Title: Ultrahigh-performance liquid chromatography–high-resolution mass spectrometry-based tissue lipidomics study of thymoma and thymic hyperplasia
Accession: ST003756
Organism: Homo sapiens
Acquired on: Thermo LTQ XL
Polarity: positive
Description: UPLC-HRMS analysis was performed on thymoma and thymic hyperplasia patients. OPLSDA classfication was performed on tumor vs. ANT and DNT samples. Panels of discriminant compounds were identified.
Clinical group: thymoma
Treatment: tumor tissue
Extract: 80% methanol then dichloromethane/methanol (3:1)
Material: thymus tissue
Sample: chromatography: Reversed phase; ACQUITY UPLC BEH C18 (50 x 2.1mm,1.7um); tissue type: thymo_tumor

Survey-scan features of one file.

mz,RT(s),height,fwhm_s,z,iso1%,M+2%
1192.315,310,1.3e4,11,2,157,-
422.303,311,1.0e5,14,1,17,-
428.389,311,2.6e4,11,1,35,-
200.125,311,2.6e4,11,-,-,-
875.543,311,2.4e4,7,2,119,-
422.762,311,2.4e4,12,2,55,-
756.523,311,2.2e4,7,-,-,-
431.351,311,2.1e4,15,-,-,-
416.365,311,2.1e4,11,1,27,-
806.763,311,1.6e4,16,-,-,-
251.144,311,1.4e4,19,-,-,-
730.575,311,1.3e4,22,-,-,-
922.537,311,1.3e4,12,-,-,-
505.760,311,1.2e4,9,2,80,-
712.494,311,1.1e4,9,-,-,-
806.857,311,1.1e4,7,-,-,-
414.773,311,1.1e4,6,-,-,-
990.525,312,3.9e4,9,1,37,-
861.547,312,3.5e4,6,2,89,-
807.500,312,3.0e4,5,1,52,-
962.530,312,2.5e4,10,1,61,-
752.521,312,2.2e4,12,1,69,-
779.540,312,2.2e4,13,-,-,-
429.348,312,1.8e4,13,-,-,-
803.538,312,1.7e4,12,-,-,-
836.537,312,1.6e4,6,-,-,-
805.570,312,1.4e4,9,-,-,-
850.538,312,1.4e4,11,-,-,-
806.283,312,1.1e4,4,2,146,-
807.612,313,7.2e4,15,-,-,-
844.524,313,3.4e4,11,1,57,-
807.677,313,2.1e4,9,-,-,-
730.517,313,1.6e4,7,-,-,-
806.339,313,1.6e4,12,3,181,-
223.149,313,1.5e4,12,-,-,-
806.268,313,1.5e4,8,2,114,-
386.378,313,1.5e4,16,-,-,-
806.868,313,1.4e4,9,-,-,-
800.495,313,1.4e4,29,-,-,-
806.908,313,1.2e4,10,-,-,-
238.095,313,1.2e4,31,-,-,-
806.315,313,1.4e4,13,-,-,-
834.605,313,1.2e4,7,-,-,-
806.229,313,1.1e4,10,-,-,-
720.539,313,1.0e4,11,-,-,-
806.495,314,6.4e4,14,-,-,-
806.471,314,3.9e4,6,1,52,-
807.710,314,1.5e4,10,-,-,-
806.839,314,1.4e4,11,1,62,-
806.301,314,1.3e4,12,2,108,-
966.028,314,1.3e4,14,-,-,-
863.037,314,1.1e4,8,-,-,-
936.517,314,1.1e4,4,-,-,-
806.640,315,5.9e4,10,-,-,-
806.506,315,5.2e4,14,-,-,-
802.537,315,4.3e4,11,1,34,-
201.645,315,3.4e4,17,-,-,-
806.463,315,3.3e4,15,1,50,-
806.452,315,2.3e4,13,-,-,-
384.357,315,1.9e4,34,-,-,-
201.896,315,1.6e4,16,-,-,-
338.329,315,1.4e4,23,-,-,-
338.334,315,1.3e4,16,-,-,-
807.445,315,1.3e4,9,-,-,-
848.539,315,1.1e4,12,2,88,-
760.566,315,1.1e4,25,-,-,-
738.507,316,5.0e4,11,1,48,-
778.538,316,4.7e4,11,-,-,-
806.631,316,4.7e4,18,-,-,-
780.597,316,3.5e4,6,1,59,-
807.524,316,3.4e4,17,-,-,-
780.510,316,2.2e4,8,-,-,-
781.523,316,1.9e4,25,-,-,-
384.336,316,1.8e4,16,-,-,-
757.531,316,1.7e4,11,-,-,-
198.258,317,3.4e4,15,-,-,-
200.128,317,2.5e4,3,-,-,-
806.394,317,1.5e4,15,3,150,-
783.564,318,8.6e4,10,-,-,-
840.573,318,8.5e4,10,1,54,14
757.582,318,2.6e4,23,1,44,-
383.400,318,1.4e4,8,-,-,-
807.414,318,1.2e4,8,-,-,-
806.647,319,5.8e4,13,1,48,14
816.573,319,4.9e4,10,1,54,65
780.592,319,4.1e4,22,1,62,-
785.591,319,3.7e4,14,-,-,-
807.505,319,2.4e4,10,-,-,-
806.422,319,2.0e4,14,-,-,-
780.628,319,1.8e4,15,1,38,-
807.692,319,1.5e4,13,-,-,-
780.491,319,1.4e4,11,-,-,-
806.244,319,1.1e4,13,-,-,-
807.726,319,1.1e4,11,-,-,-
806.897,319,1.1e4,12,2,59,-
881.514,319,1.1e4,8,1,66,-
198.261,320,3.3e4,10,-,-,-
200.127,320,2.3e4,36,-,-,-
752.560,320,1.7e4,12,-,-,-
584.561,320,1.3e4,13,-,-,-
806.279,320,1.1e4,6,-,-,-
807.455,320,1.1e4,11,-,-,-
780.470,321,1.3e4,9,-,-,-
966.041,321,1.1e4,14,-,-,-
189.141,321,1.1e4,28,-,-,-
460.451,322,2.9e4,13,1,34,-
429.373,322,2.7e4,38,-,-,-
814.573,322,1.8e4,16,-,-,-
806.532,322,7.8e4,5,-,-,-
756.531,322,4.4e4,8,-,-,-
756.589,322,3.8e4,26,1,50,-
721.586,322,2.0e4,17,1,61,-
790.576,322,1.9e4,9,-,-,-
692.523,323,9.5e4,12,1,39,-
756.521,323,3.5e4,13,1,44,-
436.342,323,3.0e4,21,-,-,-
756.604,323,2.4e4,7,-,-,-
780.605,323,2.1e4,24,-,-,-
756.509,323,1.7e4,16,-,-,-
784.602,323,1.2e4,6,-,-,-
782.618,324,2.8e4,8,-,-,-
200.124,324,2.5e4,5,-,-,-
738.543,324,1.6e4,14,-,-,-
429.352,324,1.4e4,7,-,-,-
104.107,325,2.7e4,26,-,-,-
783.632,325,1.4e4,19,-,-,-
171.149,326,6.6e4,44,-,-,-
116.143,326,3.8e4,29,-,-,-
446.435,326,2.1e4,14,-,-,-
104.070,326,1.1e4,6,-,-,-
782.428,326,1.1e4,15,1,53,-
756.487,327,1.5e4,23,1,42,-
139.123,327,1.3e4,20,-,-,-
103.123,328,2.4e4,24,-,-,-
238.144,328,1.7e4,36,-,-,-
115.123,329,2.4e4,25,-,-,-
429.355,329,1.2e4,5,-,-,-
182.165,329,1.1e4,29,-,-,-
758.581,329,1.1e4,15,-,-,-
113.107,330,4.6e4,25,-,-,-
884.606,330,1.8e4,15,-,-,-
664.527,330,1.8e4,16,1,51,-
810.599,331,4.6e4,19,1,53,-
130.159,331,2.3e4,23,-,-,-
273.254,331,1.5e4,16,-,-,-
782.734,331,1.3e4,6,-,-,-
384.335,332,1.8e4,28,-,-,-
782.509,332,3.0e4,21,-,-,-
814.537,332,1.5e4,10,-,-,-
782.442,332,1.1e4,21,-,-,-
820.524,332,1.1e4,15,-,-,-
174.160,333,8.0e4,30,-,-,-
111.091,333,4.8e4,26,-,-,-
103.131,333,3.1e4,27,-,-,-
228.196,333,2.8e4,33,-,-,-
817.592,333,2.3e4,16,-,-,-
786.579,333,1.6e4,21,-,-,-
782.476,333,1.5e4,13,1,51,-
157.134,333,1.5e4,20,-,-,-
427.389,333,1.4e4,28,-,-,-
771.564,333,1.1e4,11,-,-,-
195.645,334,1.9e4,23,-,-,-
200.129,334,1.7e4,5,-,-,-
116.107,334,1.3e4,20,-,-,-
114.091,334,1.2e4,23,-,-,-
429.359,334,1.0e4,8,-,-,-
782.606,335,9.4e4,20,1,48,-
782.533,335,7.0e4,21,1,49,12
410.436,335,3.8e4,15,-,-,-
782.626,335,3.7e4,17,1,51,-
929.593,335,2.3e4,30,-,-,-
782.486,335,2.0e4,19,1,40,-
782.409,335,1.4e4,11,3,79,-
783.511,335,1.3e4,10,-,-,-
833.561,335,1.2e4,13,-,-,-
833.548,335,1.2e4,14,-,-,-
852.559,336,8.0e4,22,1,46,-
138.055,336,3.6e4,42,-,-,-
198.260,336,2.5e4,14,-,-,-
715.575,336,2.3e4,15,1,52,-
782.463,336,1.7e4,19,-,-,-
782.647,337,3.0e4,21,-,-,-
100.288,337,2.9e4,12,-,-,-
782.523,337,2.9e4,10,-,-,-
624.417,337,1.3e4,13,1,48,-
860.541,337,1.1e4,14,-,-,-
466.534,338,2.6e4,14,1,33,-
652.449,338,1.2e4,15,1,52,-
738.508,339,6.6e4,18,1,44,-
782.616,339,2.9e4,10,-,-,-
457.436,339,2.0e4,20,-,-,-
714.543,339,1.8e4,23,-,-,-
791.561,339,1.7e4,9,-,-,-
832.634,339,1.2e4,8,1,53,-
833.617,339,1.1e4,11,-,-,-
810.527,340,5.9e4,21,-,-,-
537.166,340,5.2e4,17,-,-,-
816.589,340,4.7e4,17,-,-,-
788.542,340,4.5e4,16,-,-,-
783.537,340,2.3e4,9,-,-,-
